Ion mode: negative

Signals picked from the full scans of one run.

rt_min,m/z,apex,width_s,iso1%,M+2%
1.73,306.771,6.5e1,22,-,-
1.73,305.776,5.8e1,12,-,-
1.73,246.927,5.3e1,5,-,-
1.73,303.777,3.9e1,9,-,-
1.73,301.776,3.8e1,9,-,-
1.75,302.777,5.3e1,21,-,-
1.75,248.928,5.0e1,12,-,-
1.77,306.064,4.2e1,19,-,-
1.80,120.991,5.6e1,6,-,-
1.80,394.921,4.9e1,6,-,-
1.82,350.966,2.5e2,5,-,-
1.82,348.964,1.3e2,4,-,-
1.82,558.810,4.6e1,4,-,-
1.84,122.964,2.2e2,8,-,-
1.84,478.843,1.5e2,7,-,-
1.84,474.844,1.4e2,4,-,-
1.84,354.967,1.4e2,4,-,-
1.84,477.845,1.3e2,4,-,-
1.84,479.844,8.9e1,4,-,-
1.84,240.857,4.1e1,5,-,-
1.85,611.126,1.7e2,6,-,-
1.85,117.014,1.0e2,4,-,-
1.90,308.779,4.8e1,11,-,-
1.94,303.778,4.2e1,14,-,-
1.97,450.041,1.9e2,4,-,-
1.97,308.774,4.8e1,11,-,-
1.99,369.127,4.8e1,4,-,-
2.06,300.775,4.1e1,7,-,-
2.07,306.774,6.6e1,65,-,-
2.07,250.937,5.2e1,19,-,-
2.09,304.776,6.3e1,34,-,-
2.09,307.774,4.2e1,9,-,-
2.16,303.060,5.0e2,3,-,-
2.16,427.941,6.2e1,6,-,-
2.16,306.927,6.2e1,5,-,-
2.18,446.952,6.4e1,5,-,-
2.18,447.959,5.1e1,5,-,-
2.24,141.012,6.0e1,4,-,-
2.24,305.779,5.2e1,9,-,-
2.28,536.094,9.5e2,4,24,15
2.28,592.011,2.8e2,3,-,-
2.28,164.887,9.9e1,92,-,-
2.28,308.775,5.5e1,21,-,-
2.28,307.776,4.2e1,9,-,-
2.36,305.773,5.4e1,27,-,-
2.36,301.776,4.0e1,34,-,-
2.40,146.893,4.2e1,32,-,-
2.41,430.936,3.1e2,3,-,-
2.41,360.976,1.8e2,3,-,-
2.41,720.963,1.0e2,3,-,-
2.41,502.869,8.2e1,5,-,-
2.41,498.867,6.9e1,4,-,-
2.41,359.986,5.9e1,4,-,-
2.52,300.778,4.0e1,31,-,-
2.53,463.033,3.4e2,3,-,-
2.53,477.013,1.9e2,8,-,-
2.53,479.019,1.4e2,5,-,-
2.60,308.775,5.1e1,6,-,-
2.62,496.908,6.9e1,7,-,-
2.64,309.003,2.5e2,4,-,-
2.69,138.049,3.5e2,5,-,-
2.69,768.137,1.6e2,3,-,-
2.70,281.943,5.1e2,4,-,-
2.70,353.903,5.0e2,3,-,-
2.70,351.903,3.8e2,3,-,-
2.70,350.904,3.5e2,4,-,-
2.70,283.939,3.2e2,3,-,-
2.70,347.904,2.8e2,3,-,-
2.70,349.904,1.9e2,4,-,-
2.70,306.917,6.1e1,4,-,-
2.77,304.777,6.3e1,6,-,-
2.82,240.858,5.0e1,29,-,-
2.87,708.167,9.7e1,4,-,-
2.87,308.775,6.0e1,26,-,-
2.89,305.775,6.7e1,28,-,-
2.91,300.780,4.4e1,11,-,-
2.91,307.772,4.4e1,42,-,-
2.92,303.774,4.6e1,35,-,-
2.98,625.077,2.8e2,3,-,-
2.99,304.775,6.7e1,23,-,-
3.01,305.770,5.1e1,9,-,-
3.03,302.777,7.2e1,29,-,-
3.03,743.218,5.9e1,4,-,-
3.03,362.713,4.0e1,17,-,-
3.04,306.771,6.1e1,20,-,-
3.08,420.031,2.0e2,3,-,-
3.09,647.054,5.1e1,5,-,-
3.11,462.019,1.7e2,4,-,-
3.11,980.975,1.4e2,4,-,-
3.11,469.011,1.3e2,4,51,-
3.11,845.103,1.2e2,4,-,-
3.11,461.013,1.1e2,4,-,-
3.11,470.013,6.5e1,4,-,-
3.11,996.961,6.3e1,4,-,-
3.11,624.076,4.4e1,5,-,-
3.16,784.126,5.1e1,11,-,-
3.16,250.936,3.9e1,9,-,-
3.20,304.778,6.9e1,7,-,-
3.21,240.856,4.6e1,41,-,-
3.23,484.999,7.7e2,3,-,-
